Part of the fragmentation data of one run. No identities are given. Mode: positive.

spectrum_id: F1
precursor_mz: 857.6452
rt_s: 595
mz_values: [440.326, 441.333, 442.337]
intensity_values: [737, 999, 166]

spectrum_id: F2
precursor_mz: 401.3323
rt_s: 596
mz_values: [109.063, 137.058, 138.062, 149.095, 151.074, 163.075, 177.090, 178.094, 191.107]
intensity_values: [44, 999, 62, 31, 41, 113, 290, 36, 109]

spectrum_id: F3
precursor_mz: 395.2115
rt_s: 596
mz_values: [116.982, 131.000, 148.957, 157.015, 158.993, 170.994, 173.010, 174.989, 176.986, 177.005, 181.051, 184.984, 185.010, 189.004, 191.001, 199.024, 203.022, 209.082]
intensity_values: [298, 215, 245, 390, 189, 175, 379, 999, 400, 301, 244, 228, 423, 844, 272, 316, 257, 240]

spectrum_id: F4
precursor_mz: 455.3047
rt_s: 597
mz_values: [123.043, 173.020, 174.028, 175.039, 209.077, 437.291, 455.309]
intensity_values: [33, 999, 73, 32, 34, 54, 170]

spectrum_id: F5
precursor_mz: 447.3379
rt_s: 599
mz_values: [123.079, 149.090, 150.068, 151.074, 152.078, 163.109, 165.090, 166.092, 173.095, 175.072, 177.088, 189.126, 191.106, 205.119, 206.117, 215.140, 400.338, 429.328]
intensity_values: [55, 47, 84, 999, 127, 45, 207, 37, 39, 30, 96, 36, 279, 113, 34, 32, 50, 33]

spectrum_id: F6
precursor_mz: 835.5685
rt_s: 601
mz_values: [95.083, 135.113, 136.040, 154.045, 247.243, 250.104, 261.224, 264.126, 306.159, 376.254, 400.279, 418.294, 419.295, 421.294, 435.268, 436.282, 437.184, 573.479]
intensity_values: [43, 55, 64, 68, 42, 41, 49, 60, 56, 53, 91, 999, 217, 70, 43, 46, 42, 125]

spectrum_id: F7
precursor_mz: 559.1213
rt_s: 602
mz_values: [111.071, 149.094, 209.011, 223.062, 225.044, 226.046, 233.121, 279.273, 281.051, 285.013, 286.014, 288.011, 301.062, 309.220, 357.064, 557.449, 559.129]
intensity_values: [42, 36, 38, 98, 70, 49, 36, 36, 47, 57, 38, 43, 68, 35, 38, 36, 999]

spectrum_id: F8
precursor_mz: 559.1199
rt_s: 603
mz_values: [223.064, 224.064, 225.046, 226.047, 227.038, 268.974, 281.048, 285.009, 286.011, 287.007, 299.060, 300.067, 301.055, 302.057, 355.074, 356.072, 357.068, 358.080]
intensity_values: [678, 471, 999, 220, 654, 178, 234, 490, 202, 593, 450, 272, 466, 377, 180, 493, 404, 201]

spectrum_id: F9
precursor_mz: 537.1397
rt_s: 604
mz_values: [167.055, 223.062, 225.043, 226.043, 266.996, 281.049, 285.009, 286.010, 287.007, 299.063, 300.062, 301.062, 303.018, 355.068, 356.073, 357.066, 371.101, 535.273]
intensity_values: [94, 406, 672, 132, 209, 216, 999, 271, 230, 670, 182, 108, 169, 931, 380, 152, 112, 479]

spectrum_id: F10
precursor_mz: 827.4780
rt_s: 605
mz_values: [89.060, 122.105, 255.209, 281.221, 357.281, 358.275, 364.304, 381.318, 382.321, 383.188, 399.313, 400.325, 407.308, 417.333, 519.296, 520.298, 549.261, 574.868]
intensity_values: [135, 105, 109, 113, 243, 119, 157, 999, 147, 113, 226, 150, 160, 144, 395, 116, 188, 111]

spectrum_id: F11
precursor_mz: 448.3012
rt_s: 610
mz_values: [77.038, 91.047, 109.090, 121.094, 137.131, 149.095, 149.137, 150.095, 151.078, 167.054, 189.129, 203.134, 387.289]
intensity_values: [104, 120, 120, 158, 123, 999, 95, 357, 92, 94, 148, 90, 413]

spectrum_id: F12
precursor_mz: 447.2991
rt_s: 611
mz_values: [91.041, 93.069, 95.084, 109.097, 123.112, 133.100, 137.059, 147.113, 149.097, 150.097, 151.067, 165.090, 166.084, 167.069, 191.106, 287.271, 387.288, 388.293]
intensity_values: [69, 94, 104, 76, 63, 81, 74, 74, 999, 143, 74, 263, 65, 75, 65, 89, 287, 70]

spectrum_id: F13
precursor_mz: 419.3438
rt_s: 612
mz_values: [109.064, 136.051, 137.059, 138.064, 149.094, 150.066, 151.073, 161.132, 163.074, 177.090, 178.094, 191.106, 192.111, 255.211, 400.334, 419.345]
intensity_values: [53, 119, 999, 195, 41, 48, 55, 46, 200, 967, 149, 291, 44, 48, 103, 39]

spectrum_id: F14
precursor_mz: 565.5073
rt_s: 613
mz_values: [95.085, 97.099, 109.099, 111.116, 121.100, 135.115, 139.110, 149.132, 153.126, 163.149, 177.163, 191.178, 195.175, 247.241, 248.245, 265.252, 266.256, 529.497]
intensity_values: [188, 100, 148, 100, 197, 330, 190, 316, 133, 268, 112, 185, 102, 599, 116, 999, 179, 126]

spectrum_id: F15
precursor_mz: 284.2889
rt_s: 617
mz_values: [91.051, 93.066, 95.082, 97.101, 102.087, 107.083, 110.101, 111.078, 116.104, 118.983, 121.102, 123.120, 125.094, 130.121, 135.115, 139.116, 149.130, 228.895]
intensity_values: [322, 746, 620, 204, 622, 561, 171, 634, 389, 177, 724, 169, 196, 230, 999, 175, 287, 186]

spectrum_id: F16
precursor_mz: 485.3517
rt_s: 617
mz_values: [85.027, 109.064, 109.100, 123.033, 137.055, 170.959, 177.090, 183.010, 197.076, 209.072, 210.889, 223.108, 227.097, 255.227, 339.229, 482.373, 483.345]
intensity_values: [212, 217, 346, 296, 391, 203, 255, 191, 343, 301, 193, 200, 191, 184, 210, 355, 999]

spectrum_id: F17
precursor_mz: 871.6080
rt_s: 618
mz_values: [406.300, 447.307, 448.312, 449.309, 485.355, 486.364, 487.367, 488.364, 489.354]
intensity_values: [31, 999, 258, 32, 157, 178, 43, 33, 34]

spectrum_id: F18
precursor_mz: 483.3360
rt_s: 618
mz_values: [85.024, 153.995, 170.976, 195.955, 203.981, 209.071, 211.869, 214.895, 228.226, 277.084, 339.214, 468.324, 481.269, 481.363, 483.343]
intensity_values: [79, 63, 48, 55, 48, 56, 84, 67, 76, 54, 67, 46, 56, 563, 999]

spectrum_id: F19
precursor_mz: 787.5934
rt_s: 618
mz_values: [184.072, 185.076, 403.277, 405.297, 406.304, 407.305, 785.487]
intensity_values: [973, 72, 45, 999, 254, 69, 165]

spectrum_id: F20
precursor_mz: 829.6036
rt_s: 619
mz_values: [177.165, 184.074, 189.148, 371.173, 387.287, 405.299, 406.209, 447.232, 447.306, 448.306, 449.314, 483.350, 499.265, 573.490, 601.431, 827.494, 827.559]
intensity_values: [47, 55, 55, 63, 92, 104, 51, 100, 999, 381, 87, 55, 47, 126, 46, 48, 51]

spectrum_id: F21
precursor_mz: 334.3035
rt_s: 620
mz_values: [79.056, 93.068, 95.083, 98.060, 107.085, 109.098, 112.077, 121.090, 123.112, 135.080, 151.107, 152.110, 154.123, 166.118, 168.138, 196.165, 218.866, 238.215]
intensity_values: [277, 418, 572, 999, 269, 693, 329, 272, 269, 303, 421, 298, 599, 800, 580, 238, 439, 243]

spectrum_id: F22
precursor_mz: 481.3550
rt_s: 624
mz_values: [97.066, 121.104, 129.994, 142.984, 149.132, 154.999, 165.026, 168.988, 185.013, 199.060, 201.039, 211.876, 228.899, 265.096, 283.905, 328.933, 376.215, 403.086]
intensity_values: [680, 644, 999, 731, 716, 782, 644, 615, 666, 731, 854, 630, 702, 594, 709, 985, 601, 760]

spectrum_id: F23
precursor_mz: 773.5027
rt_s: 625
mz_values: [95.083, 121.098, 149.131, 159.115, 161.130, 175.146, 184.071, 241.195, 259.205, 260.218, 261.223, 315.234, 333.242, 335.259, 336.260, 405.295, 611.468, 612.470]
intensity_values: [184, 243, 208, 180, 240, 135, 146, 243, 503, 144, 232, 135, 381, 794, 356, 313, 999, 470]

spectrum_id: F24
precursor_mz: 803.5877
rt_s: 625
mz_values: [361.274, 405.296, 406.299, 407.302, 419.280, 421.291, 422.293]
intensity_values: [34, 794, 223, 44, 45, 999, 283]

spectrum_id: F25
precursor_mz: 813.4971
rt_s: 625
mz_values: [184.072, 185.077, 197.078, 237.109, 281.133, 317.204, 335.259, 336.257, 337.199, 405.298, 406.306, 431.171, 433.324, 519.297, 520.301, 521.312, 535.283, 811.491]
intensity_values: [999, 66, 72, 80, 55, 65, 90, 58, 54, 133, 81, 80, 58, 560, 102, 60, 240, 59]

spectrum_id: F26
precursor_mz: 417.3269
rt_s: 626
mz_values: [107.083, 119.077, 131.086, 145.097, 147.117, 159.119, 160.115, 161.132, 173.132, 187.144, 189.166, 199.148, 213.164, 255.168, 255.211, 256.214, 273.221, 274.221]
intensity_values: [96, 39, 57, 97, 111, 147, 39, 236, 96, 54, 40, 51, 46, 65, 999, 197, 504, 62]

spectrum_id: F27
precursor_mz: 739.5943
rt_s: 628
mz_values: [197.077, 231.045, 299.075, 306.278, 307.284, 337.272, 338.285, 343.183, 359.182, 381.295, 382.300, 383.246, 383.305, 405.295, 737.450]
intensity_values: [37, 32, 33, 390, 99, 218, 62, 33, 33, 999, 211, 31, 55, 44, 30]

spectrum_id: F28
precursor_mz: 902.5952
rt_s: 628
mz_values: [181.086, 223.106, 280.223, 309.264, 321.258, 339.262, 340.275, 357.274, 405.289, 443.245, 492.311, 493.311, 494.321, 505.345, 518.277, 543.181, 848.589, 884.604]
intensity_values: [40, 38, 47, 40, 48, 105, 54, 148, 44, 42, 999, 322, 39, 38, 43, 55, 43, 51]

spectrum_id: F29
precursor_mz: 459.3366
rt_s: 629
mz_values: [137.094, 149.094, 163.110, 164.081, 165.089, 166.094, 175.111, 177.090, 189.091, 189.126, 191.106, 203.107, 205.122, 219.137, 231.135, 413.344, 414.346]
intensity_values: [52, 54, 46, 58, 999, 127, 35, 65, 40, 41, 97, 79, 137, 31, 44, 30, 69]

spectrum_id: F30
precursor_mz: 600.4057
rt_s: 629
mz_values: [145.100, 157.100, 163.111, 165.091, 181.121, 203.142, 221.153, 222.156, 234.161, 247.169, 287.200, 299.200, 325.218, 327.227, 340.238, 341.242, 352.237, 440.293]
intensity_values: [116, 93, 84, 499, 171, 213, 999, 182, 115, 168, 174, 140, 125, 85, 189, 89, 103, 149]

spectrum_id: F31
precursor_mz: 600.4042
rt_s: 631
mz_values: [119.085, 145.100, 147.079, 151.075, 163.111, 165.090, 181.121, 203.142, 207.136, 221.153, 222.156, 247.169, 287.200, 299.200, 313.215, 340.239, 352.238, 440.290]
intensity_values: [91, 119, 124, 103, 105, 500, 111, 294, 91, 999, 140, 160, 126, 105, 96, 206, 120, 119]

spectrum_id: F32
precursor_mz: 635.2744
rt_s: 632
mz_values: [181.118, 184.988, 371.735, 473.193, 474.202, 487.213, 519.226, 530.242, 547.209, 547.265, 548.267, 575.196, 575.263, 576.269, 589.238, 607.287, 633.411, 633.465]
intensity_values: [72, 69, 67, 122, 93, 120, 70, 64, 67, 141, 97, 95, 999, 449, 73, 174, 68, 136]

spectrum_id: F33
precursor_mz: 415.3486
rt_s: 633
mz_values: [123.079, 151.074, 152.077, 161.132, 165.090, 177.091, 191.106, 192.109, 205.121, 255.211, 273.220]
intensity_values: [83, 999, 55, 76, 46, 66, 313, 54, 111, 74, 85]

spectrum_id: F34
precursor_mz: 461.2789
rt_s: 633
mz_values: [93.062, 102.963, 105.069, 137.097, 149.098, 164.081, 165.066, 165.091, 166.095, 176.082, 177.089, 181.081, 191.104, 191.143, 201.121, 205.124, 414.350, 461.284]
intensity_values: [64, 56, 56, 112, 140, 143, 97, 999, 192, 67, 120, 59, 127, 61, 59, 63, 80, 147]

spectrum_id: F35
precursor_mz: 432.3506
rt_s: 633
mz_values: [123.078, 150.066, 151.074, 152.079, 164.083, 177.086, 189.089, 191.105, 218.129, 414.350, 415.352]
intensity_values: [50, 130, 999, 92, 54, 35, 31, 268, 31, 464, 129]

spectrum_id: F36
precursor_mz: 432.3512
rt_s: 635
mz_values: [150.066, 151.074, 152.079, 177.090, 191.106, 414.349, 415.351]
intensity_values: [248, 999, 121, 31, 216, 410, 97]

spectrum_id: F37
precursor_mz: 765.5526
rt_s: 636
mz_values: [215.179, 243.209, 245.154, 247.168, 261.185, 309.256, 310.260, 337.251, 339.268, 355.262, 356.266, 357.279, 358.280, 373.273, 374.273, 729.544, 730.543, 731.554]
intensity_values: [62, 42, 63, 45, 47, 246, 52, 182, 58, 694, 211, 999, 192, 135, 44, 179, 91, 42]

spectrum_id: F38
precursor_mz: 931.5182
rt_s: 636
mz_values: [173.128, 215.180, 414.359, 454.339, 455.346, 469.328, 491.270, 498.287, 615.428, 653.314, 654.308, 655.319, 681.347, 682.353, 683.354, 769.492, 813.551, 929.457]
intensity_values: [81, 83, 97, 202, 147, 152, 102, 90, 88, 999, 245, 93, 502, 134, 143, 206, 78, 81]

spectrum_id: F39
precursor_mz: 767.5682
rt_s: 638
mz_values: [161.130, 175.148, 221.151, 243.210, 247.168, 261.185, 275.198, 309.256, 321.259, 337.254, 339.271, 355.263, 356.266, 357.278, 358.281, 373.274, 729.539, 730.546]
intensity_values: [35, 46, 49, 34, 45, 54, 34, 109, 44, 97, 67, 455, 102, 999, 238, 92, 98, 35]

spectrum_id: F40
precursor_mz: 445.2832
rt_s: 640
mz_values: [81.033, 107.079, 121.098, 133.100, 137.094, 137.115, 139.075, 147.116, 164.084, 165.090, 166.092, 173.126, 177.090, 184.887, 189.162, 359.247, 385.271, 386.280]
intensity_values: [163, 180, 199, 381, 192, 182, 237, 229, 344, 999, 182, 248, 255, 195, 184, 171, 774, 276]

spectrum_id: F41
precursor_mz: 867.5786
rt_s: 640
mz_values: [121.102, 385.272, 445.234, 445.291, 446.296, 447.297, 865.641]
intensity_values: [30, 39, 69, 999, 402, 117, 33]

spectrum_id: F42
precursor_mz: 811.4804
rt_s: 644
mz_values: [184.073, 185.075, 193.085, 229.159, 337.939, 357.281, 383.177, 399.322, 417.345, 426.271, 497.325, 519.296, 520.303, 533.262, 534.275, 809.525]
intensity_values: [999, 35, 63, 36, 33, 123, 38, 35, 39, 33, 42, 115, 45, 66, 66, 68]

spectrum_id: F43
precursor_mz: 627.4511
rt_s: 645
mz_values: [179.065, 194.048, 197.078, 219.171, 250.117, 275.206, 303.176, 331.955, 335.261, 340.354, 415.983, 460.003, 542.014, 546.253, 560.028, 574.242, 624.033, 625.041]
intensity_values: [75, 80, 67, 145, 58, 93, 68, 62, 193, 72, 96, 76, 161, 92, 61, 105, 999, 148]

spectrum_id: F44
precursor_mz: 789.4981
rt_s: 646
mz_values: [119.084, 121.099, 133.101, 184.072, 185.076, 219.174, 220.178, 257.185, 275.201, 335.256, 336.257, 349.235, 350.242, 407.310, 609.450, 610.449]
intensity_values: [31, 41, 31, 999, 77, 437, 80, 38, 182, 280, 70, 109, 30, 54, 141, 50]

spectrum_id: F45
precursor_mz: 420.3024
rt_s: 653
mz_values: [95.084, 108.042, 109.102, 110.057, 136.038, 137.043, 138.054, 154.048, 164.033, 195.066, 220.094, 234.113, 376.322, 402.302, 403.325]
intensity_values: [33, 178, 30, 64, 999, 72, 67, 113, 91, 31, 41, 39, 45, 197, 34]

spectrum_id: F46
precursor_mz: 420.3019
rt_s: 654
mz_values: [108.042, 110.059, 136.038, 137.041, 154.050, 164.034, 267.268, 376.322, 402.298, 403.301]
intensity_values: [137, 76, 999, 109, 88, 42, 31, 42, 172, 58]

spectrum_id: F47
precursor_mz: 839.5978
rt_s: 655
mz_values: [136.038, 184.070, 402.298, 403.302, 420.312, 421.311, 437.189]
intensity_values: [101, 72, 50, 44, 999, 265, 31]

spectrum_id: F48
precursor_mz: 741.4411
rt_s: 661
mz_values: [119.085, 164.918, 209.078, 265.122, 277.180, 306.279, 307.219, 307.285, 335.260, 337.269, 341.155, 477.193, 491.257, 492.259, 571.461, 572.467, 629.446, 630.446]
intensity_values: [102, 167, 131, 114, 140, 937, 127, 204, 186, 199, 99, 140, 999, 301, 222, 138, 116, 158]

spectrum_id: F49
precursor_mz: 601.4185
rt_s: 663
mz_values: [133.101, 145.100, 151.075, 159.117, 165.090, 183.119, 197.132, 203.141, 207.143, 209.132, 221.152, 222.156, 234.158, 247.169, 287.197, 340.235, 352.238, 440.293]
intensity_values: [166, 162, 148, 143, 430, 163, 140, 320, 187, 147, 999, 184, 204, 200, 161, 200, 136, 192]

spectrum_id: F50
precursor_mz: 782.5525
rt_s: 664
mz_values: [121.102, 126.022, 135.114, 161.127, 184.072, 185.129, 208.067, 215.181, 229.206, 279.230, 321.256, 339.267, 382.200, 423.314, 464.184, 464.282, 465.285, 524.503]
intensity_values: [59, 44, 65, 58, 999, 51, 54, 57, 43, 49, 97, 146, 47, 72, 43, 674, 179, 98]

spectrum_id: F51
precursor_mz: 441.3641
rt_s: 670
mz_values: [107.084, 119.084, 121.102, 133.101, 135.078, 135.118, 137.130, 149.092, 149.131, 161.131, 177.160, 178.171, 179.140, 189.162, 217.156, 233.194, 235.172, 287.237]
intensity_values: [473, 298, 999, 574, 329, 874, 278, 488, 642, 444, 258, 259, 324, 534, 258, 374, 767, 721]

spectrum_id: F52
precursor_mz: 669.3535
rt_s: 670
mz_values: [124.085, 180.075, 195.133, 286.023, 287.035, 288.030, 306.279, 307.283, 318.059, 346.085, 496.469, 621.961, 622.026, 669.356]
intensity_values: [54, 43, 86, 189, 63, 51, 999, 147, 124, 99, 85, 44, 121, 89]

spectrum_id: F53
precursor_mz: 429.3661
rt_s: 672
mz_values: [109.099, 137.095, 151.072, 165.090, 166.094, 205.119]
intensity_values: [52, 108, 40, 999, 105, 74]

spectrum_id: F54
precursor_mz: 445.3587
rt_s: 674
mz_values: [136.086, 137.096, 149.095, 163.109, 164.082, 165.091, 166.093, 177.092, 189.090, 191.107, 203.107, 205.122, 231.138, 428.365, 429.367]
intensity_values: [30, 43, 61, 41, 248, 999, 73, 98, 48, 71, 79, 155, 48, 337, 85]

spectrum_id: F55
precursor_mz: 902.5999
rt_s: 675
mz_values: [236.090, 321.256, 339.267, 340.269, 357.280, 492.311, 493.315, 494.315, 848.575, 884.603]
intensity_values: [45, 35, 153, 35, 77, 999, 344, 67, 32, 35]

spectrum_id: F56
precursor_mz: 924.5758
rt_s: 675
mz_values: [123.027, 237.112, 468.360, 469.370, 532.304, 533.320, 922.009, 923.030]
intensity_values: [293, 354, 388, 257, 880, 260, 968, 999]

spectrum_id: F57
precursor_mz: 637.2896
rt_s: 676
mz_values: [459.218, 473.229, 499.215, 503.227, 504.249, 513.232, 515.249, 522.300, 531.250, 549.280, 559.269, 560.275, 561.269, 577.273, 587.260, 588.268, 619.290, 620.297]
intensity_values: [109, 147, 61, 61, 78, 70, 78, 57, 68, 110, 999, 616, 108, 87, 303, 80, 744, 231]

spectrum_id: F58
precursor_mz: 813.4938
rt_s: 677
mz_values: [86.092, 124.997, 159.116, 180.101, 184.072, 185.077, 303.168, 304.173, 317.215, 339.286, 360.220, 469.358, 519.293, 520.290, 535.283]
intensity_values: [38, 54, 33, 81, 999, 72, 73, 37, 35, 38, 35, 34, 195, 45, 179]

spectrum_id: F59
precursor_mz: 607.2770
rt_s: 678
mz_values: [92.059, 109.100, 111.033, 137.138, 165.060, 199.125, 251.090, 331.195, 351.165, 447.216, 460.230, 461.230, 495.413, 505.232, 547.273, 548.275, 549.277, 578.259]
intensity_values: [59, 78, 53, 62, 57, 58, 52, 60, 53, 82, 160, 173, 64, 104, 999, 527, 131, 62]

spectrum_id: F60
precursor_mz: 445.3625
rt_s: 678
mz_values: [137.097, 163.110, 164.080, 165.090, 166.094, 177.091, 177.125, 185.132, 187.114, 189.128, 191.106, 202.092, 203.105, 205.122, 206.121, 219.136, 231.133, 428.366]
intensity_values: [48, 100, 185, 999, 112, 135, 43, 78, 46, 67, 89, 60, 70, 162, 35, 61, 102, 247]

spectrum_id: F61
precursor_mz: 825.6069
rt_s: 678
mz_values: [145.099, 159.112, 184.070, 209.155, 287.201, 301.213, 357.277, 358.285, 397.309, 398.318, 399.327, 415.318, 423.310, 753.571]
intensity_values: [31, 35, 42, 32, 49, 31, 193, 69, 999, 251, 54, 45, 125, 34]

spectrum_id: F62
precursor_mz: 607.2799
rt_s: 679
mz_values: [447.219, 459.218, 460.226, 461.230, 462.242, 473.232, 487.249, 492.253, 505.227, 519.239, 520.244, 547.270, 548.273, 549.277, 575.268, 578.255, 579.291, 580.297]
intensity_values: [43, 61, 89, 118, 30, 32, 31, 31, 53, 41, 38, 999, 378, 74, 49, 37, 61, 32]

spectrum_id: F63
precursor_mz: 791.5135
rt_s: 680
mz_values: [105.067, 121.100, 171.114, 179.136, 184.071, 185.077, 205.159, 277.216, 335.254, 336.233, 336.267, 351.249, 611.461, 612.428, 788.608, 789.532]
intensity_values: [65, 72, 70, 153, 999, 189, 56, 129, 280, 56, 75, 106, 134, 56, 77, 66]

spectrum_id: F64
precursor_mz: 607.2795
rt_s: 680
mz_values: [447.219, 459.219, 460.224, 461.232, 462.237, 473.233, 492.251, 505.227, 519.240, 547.269, 548.273, 549.274, 575.264, 578.251, 579.292]
intensity_values: [43, 58, 115, 123, 38, 35, 32, 43, 51, 999, 386, 63, 67, 38, 44]

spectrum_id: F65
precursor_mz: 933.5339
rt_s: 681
mz_values: [179.141, 233.178, 277.210, 309.246, 313.272, 351.258, 409.341, 519.281, 589.485, 607.298, 629.275, 655.335, 656.318, 681.375, 682.377, 771.501]
intensity_values: [805, 248, 315, 418, 914, 378, 297, 254, 999, 248, 294, 466, 291, 257, 257, 412]

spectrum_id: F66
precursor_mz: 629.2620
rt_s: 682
mz_values: [105.070, 123.038, 126.041, 133.104, 181.086, 221.079, 233.017, 243.171, 249.148, 255.117, 257.143, 284.122, 295.117, 489.359, 517.389, 627.459, 627.540]
intensity_values: [488, 482, 465, 539, 653, 670, 454, 539, 528, 568, 659, 534, 545, 454, 948, 999, 448]

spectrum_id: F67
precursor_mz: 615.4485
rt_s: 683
mz_values: [165.089, 181.082, 193.079, 199.019, 221.119, 235.096, 241.121, 277.156, 317.210, 329.243, 335.219, 336.219, 337.231, 339.253, 393.975, 595.431, 596.439, 613.433]
intensity_values: [172, 144, 121, 175, 142, 166, 153, 123, 300, 377, 999, 173, 301, 147, 151, 412, 194, 584]

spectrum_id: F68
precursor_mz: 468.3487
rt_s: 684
mz_values: [116.969, 160.078, 161.132, 186.018, 186.065, 187.039, 187.066, 204.084, 209.070, 223.100, 227.098, 228.112, 242.124, 243.124, 285.185, 289.148, 305.284, 306.283]
intensity_values: [116, 308, 135, 131, 999, 145, 168, 134, 113, 204, 114, 111, 111, 141, 114, 148, 435, 202]

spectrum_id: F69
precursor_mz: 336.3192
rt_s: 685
mz_values: [93.068, 95.050, 97.099, 98.043, 98.060, 100.057, 105.073, 113.058, 123.082, 128.105, 140.110, 154.122, 168.137, 182.153, 198.183, 200.856, 262.256, 280.266]
intensity_values: [438, 489, 280, 423, 999, 247, 268, 262, 441, 531, 277, 239, 394, 465, 307, 334, 277, 668]

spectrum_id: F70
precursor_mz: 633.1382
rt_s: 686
mz_values: [223.064, 224.064, 225.043, 226.045, 227.039, 285.011, 286.015, 287.003, 299.063, 300.062, 301.058, 303.048, 355.070, 356.069, 357.067, 358.071, 359.030, 361.025]
intensity_values: [571, 296, 397, 202, 551, 473, 253, 457, 497, 461, 442, 207, 386, 636, 999, 555, 345, 354]

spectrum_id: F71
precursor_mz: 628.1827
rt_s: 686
mz_values: [149.045, 167.055, 223.063, 224.064, 225.043, 281.050, 285.010, 286.011, 299.062, 300.064, 301.057, 341.020, 355.070, 356.071, 357.067, 359.028, 371.102, 373.080]
intensity_values: [106, 97, 623, 160, 447, 124, 473, 137, 652, 171, 91, 86, 999, 448, 185, 283, 150, 85]

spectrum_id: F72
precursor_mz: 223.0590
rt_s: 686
mz_values: [97.027, 114.947, 128.925, 155.973, 169.032, 170.024, 171.014, 177.956, 191.001, 192.004, 192.995, 196.977, 198.993, 207.032, 208.036, 209.011, 210.015, 211.002]
intensity_values: [126, 152, 124, 230, 219, 106, 114, 125, 852, 109, 110, 205, 167, 746, 192, 999, 244, 162]

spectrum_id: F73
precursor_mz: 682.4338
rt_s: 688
mz_values: [138.054, 147.111, 159.117, 161.133, 187.147, 189.162, 191.177, 199.147, 201.162, 203.180, 217.195, 227.174, 405.350, 406.352, 423.360, 527.389, 528.393, 539.518]
intensity_values: [402, 218, 303, 238, 281, 999, 216, 222, 370, 850, 292, 222, 613, 216, 347, 726, 295, 238]

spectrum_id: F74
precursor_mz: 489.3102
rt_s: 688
mz_values: [91.055, 105.070, 145.098, 429.303, 430.288, 487.342, 489.315]
intensity_values: [57, 61, 53, 178, 107, 57, 999]

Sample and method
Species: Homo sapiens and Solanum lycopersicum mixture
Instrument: maXis
Run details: serum percent: 40; material: mixture of human serum (NIST SRM 1950), human fecal extracts and tomato seedling extract; extract: 70/30 methanol/water, SPE Oasis HLB
Study: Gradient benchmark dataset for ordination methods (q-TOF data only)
